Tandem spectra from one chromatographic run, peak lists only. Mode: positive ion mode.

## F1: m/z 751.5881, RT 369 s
749.439 (100) | 749.487 (93) | 125.094 (73) | 453.302 (72) | 184.069 (70) | 563.365 (61) |
359.228 (59) | 409.228 (54) | 565.328 (51) | 159.082 (48) | 748.436 (48) | 449.245 (44) |
297.272 (41) | 509.349 (40) | 177.091 (39) | 349.231 (39) | 507.275 (39) | 735.509 (39) |
169.103 (37) | 135.084 (36) | 454.264 (36) | 237.064 (36) | 268.152 (36) | 623.347 (36) |
534.558 (35) | 549.359 (35) | 167.100 (35) | 307.190 (35)

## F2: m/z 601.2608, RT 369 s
233.078 (100) | 381.095 (85) | 479.166 (24) | 105.033 (14) | 480.176 (13) | 382.100 (12) |
261.108 (12) | 599.388 (10) | 599.345 (9) | 421.138 (9) | 243.103 (8) | 332.204 (7) |
225.164 (7) | 301.153 (7) | 107.085 (6) | 463.261 (6) | 365.136 (6) | 488.946 (6) |
276.838 (6) | 319.216 (5) | 149.062 (5) | 220.979 (5) | 598.355 (5) | 183.121 (5) |
213.118 (5) | 225.112 (5) | 292.852 (5) | 119.091 (5)

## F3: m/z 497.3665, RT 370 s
495.343 (100) | 495.316 (85) | 495.299 (82) | 322.156 (73) | 494.321 (69) | 189.092 (67) |
463.333 (66) | 183.132 (63) | 145.152 (62) | 406.781 (57) | 125.099 (56) | 185.088 (55) |
229.080 (52) | 261.124 (51) | 452.449 (51) | 121.100 (50) | 151.115 (50) | 199.151 (50) |
353.266 (50) | 413.348 (50) | 161.094 (50) | 168.107 (50) | 479.374 (50) | 495.829 (50) |
124.079 (48) | 367.240 (48)

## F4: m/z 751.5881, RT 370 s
749.444 (100) | 153.089 (45) | 209.120 (38) | 593.361 (38) | 749.382 (36) | 749.531 (32) |
567.348 (31) | 163.109 (29) | 407.265 (28) | 230.117 (28) | 191.101 (28) | 281.102 (27) |
469.316 (25) | 277.175 (25) | 148.121 (24) | 196.071 (24) | 748.053 (23) | 129.136 (23) |
571.304 (23) | 283.116 (23) | 319.231 (23) | 479.015 (22) | 453.310 (22) | 507.279 (22) |
99.083 (21) | 463.287 (21) | 151.115 (21) | 220.117 (21)

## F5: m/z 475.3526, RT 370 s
473.286 (100) | 473.348 (94) | 472.797 (76) | 455.305 (67) | 472.277 (60) | 259.138 (58) |
235.207 (56) | 207.114 (55) | 183.065 (53) | 359.219 (51) | 257.138 (49) | 349.207 (46) |
331.195 (45) | 412.287 (44) | 455.337 (43) | 175.124 (42) | 156.108 (42) | 243.193 (42) |
243.150 (40) | 188.183 (40) | 301.166 (40) | 472.405 (40) | 473.713 (40) | 111.038 (38) |
319.218 (38) | 102.064 (38) | 144.970 (38) | 393.314 (38)

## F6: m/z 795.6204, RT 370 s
793.451 (100) | 121.100 (98) | 171.103 (89) | 184.071 (87) | 793.500 (87) | 263.235 (78) |
335.253 (75) | 155.111 (74) | 365.229 (74) | 341.210 (73) | 793.443 (73) | 189.124 (71) |
534.351 (69) | 491.295 (66) | 792.461 (66) | 512.906 (65) | 619.477 (65) | 619.627 (65) |
133.105 (61) | 291.160 (59) | 539.387 (59) | 565.323 (59) | 335.178 (58) | 131.083 (57) |
418.178 (57) | 442.966 (56) | 458.355 (55) | 160.083 (54)

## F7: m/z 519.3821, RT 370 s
517.373 (100) | 245.138 (27) | 481.361 (15) | 223.098 (14) | 171.101 (13) | 227.131 (12) |
219.204 (11) | 121.097 (11) | 213.088 (11) | 311.259 (11) | 122.075 (10) | 516.321 (10) |
179.078 (10) | 181.133 (10) | 222.121 (9) | 486.995 (9) | 516.360 (9) | 232.776 (9) |
239.102 (9) | 97.100 (9) | 233.025 (9) | 265.217 (9) | 449.371 (9) | 173.130 (9) |
221.136 (8) | 445.233 (8) | 499.389 (8) | 119.090 (8)

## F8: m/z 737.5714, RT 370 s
735.433 (100) | 125.108 (65) | 733.417 (61) | 734.446 (53) | 123.081 (50) | 124.996 (49) |
279.158 (47) | 579.336 (43) | 227.129 (43) | 375.243 (42) | 351.178 (38) | 365.140 (37) |
187.079 (37) | 524.313 (35) | 168.107 (35) | 170.887 (35) | 311.130 (35) | 192.016 (34) |
693.501 (34) | 243.156 (33) | 277.053 (33) | 322.681 (33) | 175.114 (33) | 324.337 (33) |
624.800 (33) | 357.235 (32) | 395.223 (32) | 541.856 (32)

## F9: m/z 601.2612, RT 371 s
233.079 (100) | 381.097 (70) | 479.166 (61) | 480.170 (27) | 234.080 (21) | 382.098 (15) |
105.034 (14) | 383.100 (11) | 149.064 (8) | 139.073 (8) | 133.100 (7) | 481.170 (7) |
187.117 (6) | 171.100 (6) | 235.092 (6) | 151.070 (6) | 171.038 (6) | 421.128 (6) |
267.088 (6) | 410.140 (5) | 231.069 (5) | 128.065 (5) | 261.120 (5) | 307.142 (5) |
599.405 (5) | 52.974 (5) | 333.173 (5) | 415.327 (5)

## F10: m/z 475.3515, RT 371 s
473.343 (100) | 133.101 (25) | 184.072 (21) | 349.190 (20) | 230.787 (20) | 107.088 (19) |
289.194 (18) | 347.207 (18) | 188.160 (18) | 343.214 (17) | 444.980 (17) | 118.095 (16) |
172.124 (16) | 209.102 (16) | 317.213 (16) | 144.073 (15) | 227.062 (15) | 258.904 (15) |
433.122 (15) | 472.362 (15) | 106.080 (15) | 227.119 (15) | 415.272 (15) | 455.349 (15)

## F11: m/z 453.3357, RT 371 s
451.306 (100) | 213.162 (37) | 107.084 (34) | 161.093 (33) | 451.343 (31) | 201.158 (30) |
251.174 (29) | 450.281 (29) | 171.115 (26) | 450.328 (24) | 435.306 (23) | 109.103 (23) |
245.228 (22) | 280.036 (22) | 270.776 (22) | 351.207 (22) | 146.093 (21) | 210.153 (21) |
131.085 (21) | 265.718 (20) | 120.084 (20) | 133.103 (20) | 272.277 (20) | 308.166 (20) |
95.088 (20) | 123.127 (20) | 209.114 (20) | 207.175 (19)

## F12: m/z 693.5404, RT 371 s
184.072 (100) | 691.401 (29) | 691.407 (25) | 350.276 (23) | 691.449 (23) | 107.088 (22) |
193.128 (22) | 505.301 (22) | 396.170 (20) | 151.110 (18) | 121.102 (17) | 173.130 (15) |
678.463 (15) | 98.984 (14) | 125.001 (14) | 158.091 (14) | 321.141 (13) | 549.389 (13) |
234.036 (13) | 387.169 (13) | 161.099 (12) | 325.060 (12) | 681.460 (12) | 204.809 (12) |
211.093 (12) | 246.148 (12) | 563.442 (12) | 123.120 (12)

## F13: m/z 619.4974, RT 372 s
319.224 (100) | 320.228 (69) | 617.420 (62) | 617.362 (36) | 386.246 (28) | 273.131 (28) |
295.228 (27) | 95.086 (27) | 249.120 (26) | 376.196 (25) | 306.193 (25) | 277.142 (24) |
603.369 (24) | 518.317 (24) | 337.103 (23) | 97.101 (21) | 323.255 (20) | 199.098 (20) |
181.995 (19) | 427.376 (19) | 457.500 (19) | 147.120 (19) | 175.158 (19) | 379.252 (19) |
105.071 (18) | 160.922 (18) | 165.167 (18) | 206.097 (18)

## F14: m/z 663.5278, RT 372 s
184.072 (100) | 661.437 (91) | 365.132 (57) | 661.397 (57) | 364.231 (44) | 107.085 (41) |
660.405 (31) | 660.840 (26) | 393.274 (26) | 605.373 (26) | 646.512 (25) | 201.089 (24) |
493.337 (24) | 366.141 (23) | 320.225 (23) | 325.185 (23) | 565.308 (23) | 234.103 (21) |
353.198 (21) | 97.101 (20) | 169.082 (20) | 575.872 (20) | 660.444 (20) | 164.157 (20) |
339.339 (20) | 482.372 (20) | 124.996 (19) | 137.131 (19)

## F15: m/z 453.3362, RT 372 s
451.297 (100) | 450.279 (97) | 155.100 (96) | 280.192 (74) | 451.255 (70) | 133.090 (61) |
121.098 (60) | 177.107 (58) | 167.107 (57) | 319.235 (53) | 184.080 (51) | 102.066 (50) |
132.876 (50) | 382.173 (50) | 198.100 (50) | 247.219 (50) | 47.032 (47) | 288.744 (46) |
191.112 (44) | 371.186 (44) | 444.795 (44) | 251.202 (43) | 339.298 (43) | 347.709 (43) |
129.969 (43) | 145.060 (43) | 233.082 (43) | 375.192 (43)

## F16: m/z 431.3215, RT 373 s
429.316 (100) | 411.359 (23) | 133.084 (17) | 311.298 (16) | 288.207 (15) | 131.085 (13) |
289.181 (13) | 428.773 (13) | 157.098 (13) | 227.188 (12) | 253.203 (12) | 406.262 (12) |
357.306 (12) | 393.358 (12) | 428.256 (12) | 141.057 (11) | 291.223 (11) | 414.371 (11) |
259.185 (11) | 407.269 (11) | 417.351 (11) | 258.107 (11) | 117.075 (11) | 173.132 (11) |
213.110 (11) | 262.194 (11) | 412.378 (11) | 140.112 (10)

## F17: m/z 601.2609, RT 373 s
381.091 (100) | 233.078 (58) | 319.227 (35) | 234.081 (33) | 479.163 (28) | 137.062 (27) |
382.098 (24) | 157.104 (21) | 599.358 (21) | 598.370 (19) | 173.142 (17) | 105.039 (17) |
480.164 (16) | 452.233 (16) | 531.383 (16) | 329.255 (15) | 333.256 (15) | 417.225 (15) |
175.087 (15) | 432.261 (15) | 223.124 (15) | 237.077 (15) | 485.328 (15) | 317.177 (14) |
359.253 (14) | 475.306 (14) | 278.169 (14) | 415.254 (14)

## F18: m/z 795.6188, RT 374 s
793.444 (100) | 613.345 (75) | 793.506 (71) | 793.588 (69)

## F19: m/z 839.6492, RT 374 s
837.491 (100) | 836.522 (90) | 837.533 (90) | 184.081 (72) | 479.254 (61) | 541.312 (60) |
319.161 (51) | 751.517 (50) | 503.304 (50) | 493.280 (47) | 682.162 (47) | 406.259 (46) |
777.798 (46) | 529.356 (44) | 583.408 (44) | 613.398 (44) | 835.517 (44) | 469.474 (44) |
566.344 (44) | 253.189 (43) | 183.014 (41) | 199.103 (41) | 407.298 (41) | 405.300 (41) |
425.315 (41) | 654.404 (41) | 754.953 (41) | 806.977 (41)

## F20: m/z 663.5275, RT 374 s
184.072 (100) | 661.425 (74) | 660.392 (39) | 365.135 (32) | 137.097 (29) | 645.405 (25) |
365.226 (24) | 417.206 (24) | 199.098 (23) | 547.355 (23) | 109.099 (23) | 227.130 (23) |
656.110 (22) | 504.302 (22) | 475.324 (22) | 661.693 (22) | 169.046 (21) | 379.203 (21) |
545.338 (20) | 163.144 (19)

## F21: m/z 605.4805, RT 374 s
603.382 (100) | 603.346 (79) | 251.127 (59) | 365.132 (51) | 121.103 (51) | 267.160 (49) |
133.097 (45) | 293.178 (41) | 319.225 (39) | 602.368 (39) | 319.182 (38) | 602.201 (35) |
243.022 (35) | 461.282 (35) | 564.349 (35) | 84.864 (34) | 127.034 (34) | 513.257 (34) |
234.088 (33) | 97.101 (32) | 107.087 (32) | 335.206 (32) | 349.283 (32) | 544.373 (32) |
322.198 (32) | 149.133 (31) | 184.097 (31) | 253.120 (31)

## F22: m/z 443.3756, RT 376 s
441.319 (100) | 108.041 (51) | 105.068 (49) | 183.075 (47) | 121.104 (46) | 121.068 (46) |
245.076 (46) | 255.202 (46) | 409.773 (46) | 231.050 (45) | 182.164 (43) | 276.156 (43) |
228.031 (41) | 171.121 (41) | 183.116 (41) | 198.047 (41) | 287.162 (41) | 411.740 (41) |
172.108 (40) | 265.244 (40) | 342.975 (40) | 175.077 (39) | 209.120 (39) | 296.250 (38) |
177.124 (37) | 184.972 (37) | 185.134 (37) | 221.117 (37)

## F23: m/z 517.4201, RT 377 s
515.362 (100) | 223.091 (66) | 245.138 (66) | 191.115 (50) | 281.127 (45) | 147.004 (43) |
289.272 (43) | 328.244 (42) | 481.307 (42) | 362.234 (40) | 123.076 (40) | 430.134 (40) |
431.907 (40) | 514.311 (40) | 52.053 (39) | 207.172 (39) | 349.183 (39) | 374.231 (38) |
455.360 (38) | 487.399 (38) | 147.115 (37) | 161.135 (37) | 327.258 (37) | 399.355 (37) |
499.693 (37) | 515.008 (37) | 71.953 (36) | 233.082 (36)

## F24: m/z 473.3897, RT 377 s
107.087 (100) | 335.260 (92) | 254.902 (87) | 237.083 (85) | 129.069 (83) | 149.127 (80) |
287.223 (77) | 105.069 (76) | 139.109 (76) | 161.066 (76) | 399.005 (75) | 134.112 (72) |
183.027 (71) | 229.125 (71) | 325.340 (71) | 65.007 (69) | 268.204 (69) | 384.756 (69) |
191.184 (68) | 337.149 (68) | 373.869 (68) | 459.481 (68) | 109.034 (67) | 111.047 (65) |
131.092 (65) | 155.098 (65) | 201.163 (65) | 155.076 (64)

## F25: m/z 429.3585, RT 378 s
260.998 (100) | 416.009 (98) | 105.076 (97) | 111.049 (95) | 235.173 (90) | 252.102 (90) |
369.262 (89) | 131.098 (87) | 133.114 (87) | 184.078 (85) | 204.109 (85) | 291.115 (85) |
326.920 (84) | 121.062 (79) | 338.165 (77) | 395.185 (77) | 175.116 (76) | 209.077 (76) |
224.052 (76) | 225.092 (76) | 248.067 (76) | 259.205 (76) | 174.916 (74) | 369.897 (74) |
412.310 (74) | 426.781 (74) | 143.079 (73) | 147.122 (73)

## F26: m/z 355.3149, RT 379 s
270.188 (100) | 100.994 (93) | 199.095 (93) | 105.071 (83) | 237.165 (83) | 145.105 (81) |
174.995 (81) | 213.160 (76) | 252.981 (76) | 213.040 (73) | 97.062 (71) | 107.082 (71) |
331.158 (69) | 114.902 (68) | 188.128 (61) | 153.025 (56) | 155.098 (56) | 165.096 (54) |
319.264 (54) | 353.263 (54) | 177.104 (53) | 161.999 (51) | 163.013 (49) | 217.106 (47) |
313.911 (47) | 351.178 (47) | 236.067 (32)

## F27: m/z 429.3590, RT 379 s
107.088 (100) | 197.132 (91) | 232.146 (69) | 175.111 (67) | 269.196 (65) | 135.113 (62) |
229.090 (61) | 161.139 (57) | 105.068 (56) | 245.089 (56) | 107.048 (55) | 133.009 (52) |
143.109 (51) | 213.206 (51) | 292.845 (51) | 131.017 (49) | 275.813 (49) | 68.991 (48) |
98.058 (48) | 106.083 (48) | 187.066 (48) | 188.109 (48) | 343.293 (48) | 232.085 (47) |
137.067 (46) | 156.098 (46) | 393.362 (46) | 315.308 (45)

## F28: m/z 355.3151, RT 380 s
105.075 (100) | 143.077 (95) | 91.057 (92) | 73.952 (90) | 95.051 (87) | 195.034 (87) |
215.048 (79) | 227.052 (77) | 252.137 (76) | 329.312 (73) | 179.097 (71) | 119.077 (68) |
237.083 (68) | 311.372 (68) | 219.218 (65) | 222.139 (65) | 323.789 (65) | 249.049 (61) |
193.114 (60) | 99.069 (53) | 137.095 (53) | 257.138 (53) | 194.900 (47) | 337.204 (47) |
196.166 (45) | 239.917 (44) | 336.091 (42) | 101.908 (40)

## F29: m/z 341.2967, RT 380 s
105.034 (100) | 253.145 (87) | 281.146 (70) | 163.080 (65) | 221.082 (63) | 249.112 (60) |
116.062 (54) | 171.012 (53) | 177.043 (51) | 214.101 (49) | 95.084 (48) | 248.137 (47) |
89.919 (45) | 105.053 (45) | 123.114 (45) | 277.099 (45) | 311.074 (45) | 95.051 (42) |
64.974 (40) | 213.067 (39) | 257.017 (39) | 149.158 (38) | 119.081 (37) | 191.132 (36) |
189.048 (35) | 241.114 (35) | 115.068 (34) | 208.925 (34)

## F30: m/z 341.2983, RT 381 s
105.033 (100) | 163.077 (93) | 161.142 (78) | 183.081 (76) | 321.268 (73) | 136.077 (70) |
209.140 (70) | 281.276 (65) | 109.065 (58) | 163.023 (58) | 105.063 (57) | 195.100 (57) |
247.063 (54) | 280.210 (54) | 136.142 (53) | 149.095 (53) | 287.692 (53) | 145.096 (50) |
155.014 (49) | 229.153 (49) | 312.753 (49) | 321.171 (49) | 324.792 (49) | 207.811 (47) |
309.382 (47) | 224.132 (46) | 175.143 (45) | 273.095 (43)

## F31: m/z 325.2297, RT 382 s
269.134 (100) | 141.070 (58) | 267.105 (53) | 270.139 (53) | 197.066 (49) | 119.839 (48) |
191.041 (47) | 311.063 (47) | 133.048 (46) | 167.043 (46) | 201.160 (44) | 203.062 (44) |
193.069 (42) | 307.207 (41) | 323.145 (41) | 97.062 (40) | 46.045 (39) | 95.988 (39) |
147.113 (38) | 229.197 (36) | 110.982 (35) | 150.009 (34) | 188.204 (34) | 235.087 (34) |
135.965 (32) | 179.072 (32) | 95.082 (29) | 207.928 (24)

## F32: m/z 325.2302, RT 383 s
269.136 (100) | 270.146 (82) | 220.111 (80) | 143.046 (74) | 213.171 (74) | 150.073 (71) |
242.725 (68) | 98.996 (67) | 309.015 (62) | 117.882 (61) | 189.043 (61) | 91.050 (59) |
190.166 (59) | 249.174 (59) | 297.148 (59) | 269.175 (58) | 159.116 (56) | 154.982 (53) |
256.128 (53) | 273.102 (53) | 234.743 (52) | 245.104 (48) | 161.129 (45) | 321.118 (41) |
308.163 (38) | 164.996 (36) | 159.073 (33) | 311.253 (33)

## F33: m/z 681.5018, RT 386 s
679.430 (100) | 351.252 (75) | 678.480 (50) | 353.176 (44) | 184.073 (33) | 677.475 (32) |
493.329 (26) | 352.258 (26) | 291.201 (23) | 142.938 (22) | 157.101 (21) | 355.280 (19) |
135.088 (19) | 281.176 (17) | 353.118 (16) | 652.631 (16) | 253.147 (16) | 385.184 (16) |
171.098 (16) | 349.247 (15) | 121.062 (15) | 607.314 (15) | 678.298 (15) | 94.074 (15) |
267.166 (15) | 519.308 (15) | 133.108 (14) | 135.118 (14)

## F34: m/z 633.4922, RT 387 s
631.416 (100) | 630.344 (43) | 317.169 (39) | 335.196 (39) | 631.352 (31) | 630.394 (30) |
630.406 (30) | 618.398 (28) | 111.089 (27) | 349.210 (26) | 121.109 (26) | 194.875 (26) |
578.161 (26) | 475.306 (25) | 552.466 (25) | 631.515 (24) | 202.098 (23) | 169.955 (23) |
321.238 (23) | 355.285 (23) | 249.149 (23) | 339.248 (23) | 366.257 (23) | 119.090 (22) |
212.006 (22) | 218.089 (22) | 397.268 (22) | 184.113 (22)

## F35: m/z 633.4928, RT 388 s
631.416 (100) | 317.166 (65) | 513.374 (56) | 355.285 (48) | 319.191 (41) | 573.382 (40) |
225.065 (37) | 630.241 (36) | 149.098 (35) | 109.105 (35) | 515.287 (34) | 580.339 (34) |
148.089 (33) | 133.069 (33) | 183.121 (33) | 186.096 (33) | 260.154 (32) | 358.166 (31) |
443.307 (31) | 489.386 (31) | 577.287 (31) | 91.870 (31) | 291.189 (31) | 333.235 (31) |
112.040 (30) | 199.146 (30) | 435.290 (30) | 95.082 (29)

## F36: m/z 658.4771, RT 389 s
655.410 (100) | 656.429 (69) | 167.106 (63) | 331.184 (51) | 171.105 (47) | 576.402 (47) |
355.286 (46) | 295.215 (45) | 318.182 (45) | 481.357 (41) | 99.041 (38) | 311.255 (37) |
159.116 (36) | 405.269 (35) | 614.411 (34) | 374.208 (33) | 227.072 (33) | 465.357 (33) |
650.849 (33) | 365.138 (32) | 590.805 (32) | 166.145 (31) | 197.079 (31) | 208.069 (31) |
473.367 (31) | 185.153 (30) | 289.141 (30) | 137.138 (30)

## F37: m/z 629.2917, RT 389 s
409.126 (100) | 261.110 (95) | 337.111 (57) | 317.173 (56) | 627.393 (44) | 410.127 (43) |
95.084 (39) | 202.134 (31) | 343.201 (31) | 97.076 (31) | 553.367 (31) | 291.197 (30) |
331.155 (29) | 129.076 (28) | 185.132 (28) | 352.704 (28) | 488.344 (28) | 181.114 (27) |
82.069 (27) | 125.096 (27) | 137.137 (27) | 231.177 (26) | 245.129 (26) | 627.455 (26) |
123.082 (26) | 133.101 (26) | 189.021 (26) | 198.190 (26)

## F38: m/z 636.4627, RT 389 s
633.325 (100) | 633.433 (70) | 634.331 (43) | 634.427 (42) | 317.176 (24) | 421.223 (14) |
333.246 (14) | 507.308 (12) | 313.272 (12) | 249.139 (12) | 318.173 (12) | 345.244 (12) |
434.308 (12) | 325.196 (12) | 355.284 (11) | 148.080 (10) | 324.899 (10) | 433.306 (10) |
192.159 (10) | 128.117 (10) | 171.118 (10) | 177.114 (10) | 186.110 (10) | 333.192 (10) |
296.676 (9) | 203.142 (9) | 272.147 (9) | 415.254 (9)

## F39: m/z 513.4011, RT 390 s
511.349 (100) | 510.368 (79) | 299.264 (63) | 187.121 (62) | 342.273 (59) | 255.257 (57) |
221.116 (56) | 327.262 (56) | 311.257 (55) | 143.087 (52) | 214.964 (52) | 263.248 (52) |
387.848 (52) | 153.023 (52) | 160.094 (52) | 161.155 (52) | 110.077 (51) | 210.186 (51) |
221.186 (51) | 133.100 (50) | 152.091 (50) | 160.124 (50) | 344.218 (50) | 395.285 (50) |
399.288 (50) | 511.302 (50) | 157.106 (49) | 167.103 (49)

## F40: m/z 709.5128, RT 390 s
707.490 (100) | 522.358 (8) | 154.084 (7) | 123.039 (6) | 421.247 (6) | 706.446 (6) |
706.499 (5) | 184.074 (5) | 235.219 (5) | 523.315 (5) | 437.226 (5) | 246.202 (5) |
325.189 (5) | 137.141 (5) | 361.167 (5) | 510.420 (5) | 528.417 (5) | 530.438 (5) |
256.243 (5) | 365.140 (5) | 70.912 (4) | 253.060 (4) | 525.316 (4) | 395.245 (4) |
467.169 (4) | 706.416 (4) | 182.084 (4) | 113.038 (4)

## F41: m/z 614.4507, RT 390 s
612.399 (100) | 611.389 (89) | 311.255 (85) | 365.136 (81) | 531.381 (74) | 163.110 (56) |
611.287 (53) | 317.214 (52) | 612.298 (51) | 225.158 (50) | 559.448 (47) | 287.156 (47) |
612.791 (47) | 325.200 (46) | 333.160 (46) | 597.463 (42) | 355.276 (41) | 583.333 (41) |
599.382 (41) | 152.119 (40) | 333.232 (40) | 393.208 (39) | 337.098 (38) | 133.101 (38) |
297.173 (38) | 355.233 (38) | 435.326 (38) | 413.297 (37)

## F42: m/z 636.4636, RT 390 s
633.327 (100) | 633.425 (92) | 634.438 (72) | 634.337 (61) | 317.174 (33) | 634.395 (27) |
435.319 (24) | 319.184 (19) | 521.368 (17) | 421.262 (17) | 519.327 (17) | 311.259 (16) |
203.956 (16) | 321.240 (16) | 575.440 (16) | 325.193 (15) | 264.234 (14) | 631.940 (14) |
112.114 (14) | 124.985 (14) | 336.190 (14) | 621.381 (14) | 113.057 (14) | 592.876 (14) |
324.140 (14) | 402.194 (14) | 147.114 (13) | 257.140 (13)

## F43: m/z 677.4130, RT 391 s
675.446 (100) | 184.073 (81) | 558.401 (50) | 557.402 (48) | 675.389 (45) | 675.412 (35) |
675.325 (34) | 493.329 (32) | 142.939 (28) | 558.455 (27) | 463.249 (27) | 171.101 (26) |
305.170 (26) | 476.278 (25) | 145.100 (24) | 601.404 (24) | 234.162 (23) | 337.107 (22) |
133.100 (22) | 190.984 (22) | 373.263 (22) | 272.997 (22) | 267.172 (21) | 293.213 (21) |
98.985 (21) | 135.081 (21) | 149.063 (20) | 251.191 (20)

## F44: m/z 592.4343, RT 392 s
551.334 (100) | 589.381 (81) | 590.402 (62) | 552.337 (56) | 573.343 (25) | 365.311 (25) |
435.330 (25) | 524.692 (24) | 193.084 (24) | 311.256 (24) | 388.249 (24) | 553.350 (22) |
545.315 (21) | 135.079 (21) | 215.110 (21) | 401.226 (21) | 461.966 (21) | 166.084 (20) |
554.870 (20) | 211.098 (19) | 535.385 (19) | 144.078 (19) | 184.077 (19) | 197.019 (19) |
375.242 (19) | 518.833 (19) | 527.406 (19) | 139.072 (19)

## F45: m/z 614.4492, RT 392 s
611.383 (100) | 355.280 (80) | 612.374 (80) | 312.256 (73) | 227.131 (72) | 437.351 (70) |
532.441 (67) | 273.145 (67) | 611.304 (67) | 361.210 (65) | 439.319 (60) | 305.182 (59) |
417.310 (57) | 572.348 (57) | 331.188 (56) | 345.203 (54) | 611.494 (54) | 241.161 (53) |
301.184 (52) | 257.205 (50) | 339.243 (50) | 261.113 (46) | 377.228 (46) | 485.339 (46) |
237.224 (46) | 379.300 (46) | 241.198 (45) | 188.077 (44)

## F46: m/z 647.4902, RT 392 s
645.400 (100) | 184.075 (77) | 317.176 (73) | 361.264 (68) | 355.274 (60) | 447.277 (59) |
487.335 (58) | 609.421 (58) | 323.178 (57) | 331.152 (54) | 227.129 (50) | 244.069 (49) |
171.135 (48) | 579.334 (48) | 645.196 (47) | 156.091 (46) | 171.077 (46) | 644.433 (46) |
401.397 (45) | 480.384 (45) | 493.172 (44) | 109.065 (43) | 307.187 (43) | 532.343 (43) |
627.428 (43) | 175.080 (42) | 297.121 (42) | 124.082 (41)

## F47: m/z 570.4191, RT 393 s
313.270 (100) | 567.365 (100) | 567.316 (92) | 568.380 (79) | 567.378 (70) | 363.175 (66) |
527.328 (65) | 553.356 (60) | 473.764 (56) | 179.113 (56) | 124.042 (55) | 294.160 (55) |
105.072 (54) | 285.175 (52) | 102.068 (51) | 473.734 (51) | 267.156 (50) | 163.076 (49) |
107.091 (48) | 397.264 (48) | 441.243 (48) | 450.367 (48) | 227.188 (47) | 526.319 (47) |
104.030 (46) | 131.049 (46) | 445.309 (46)

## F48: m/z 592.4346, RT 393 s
589.399 (100) | 311.254 (80) | 590.387 (46) | 590.438 (36) | 551.325 (33) | 413.366 (31) |
552.352 (28) | 263.156 (24) | 590.781 (23) | 319.161 (23) | 553.347 (21) | 312.257 (21) |
261.152 (20) | 493.335 (19) | 263.123 (18) | 188.154 (18) | 365.132 (18) | 195.064 (17) |
590.896 (17) | 339.300 (17) | 215.183 (16) | 249.153 (16) | 277.109 (16) | 544.893 (16) |
191.179 (16) | 281.241 (16) | 576.394 (16) | 99.864 (16)

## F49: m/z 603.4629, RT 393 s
570.868 (100) | 570.368 (87) | 163.079 (80) | 601.367 (76) | 601.415 (72) | 233.150 (64) |
355.287 (49) | 347.224 (47) | 215.156 (41) | 155.084 (40) | 90.075 (39) | 69.044 (38) |
190.174 (38) | 365.149 (38) | 570.684 (38) | 255.143 (37) | 133.101 (36) | 191.030 (36) |
227.130 (36) | 108.091 (36) | 576.838 (36) | 171.098 (35) | 183.101 (35) | 371.302 (35) |
485.319 (35) | 347.102 (34) | 356.238 (34) | 145.103 (34)

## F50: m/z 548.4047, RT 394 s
546.350 (100) | 545.345 (45) | 545.406 (39) | 229.146 (24) | 245.137 (22) | 353.309 (21) |
401.225 (21) | 131.086 (17) | 249.117 (17) | 545.837 (17) | 267.156 (16) | 273.190 (15) |
311.261 (15) | 311.302 (15) | 489.361 (15) | 279.168 (14) | 329.210 (14) | 133.089 (14) |
277.207 (14) | 457.288 (14) | 347.265 (13) | 403.235 (13) | 523.312 (13) | 235.164 (13) |
278.209 (13) | 278.146 (13) | 466.777 (13) | 519.126 (13)

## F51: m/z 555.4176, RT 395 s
495.344 (100) | 496.348 (29) | 553.371 (18) | 193.122 (16) | 553.336 (16) | 171.098 (12) |
119.090 (12) | 383.236 (11) | 552.390 (11) | 301.148 (10) | 144.084 (10) | 248.111 (10) |
454.189 (9) | 121.100 (9) | 201.115 (9) | 95.086 (9) | 112.994 (9) | 273.246 (9) |
311.119 (9) | 353.219 (9) | 255.231 (9) | 443.229 (9) | 115.053 (8) | 165.014 (8) |
135.076 (8) | 219.103 (8) | 117.067 (8) | 152.109 (8)

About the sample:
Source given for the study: LapTop
Acquired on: maXis
Study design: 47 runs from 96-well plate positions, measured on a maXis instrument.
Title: LapTop v2
MassIVE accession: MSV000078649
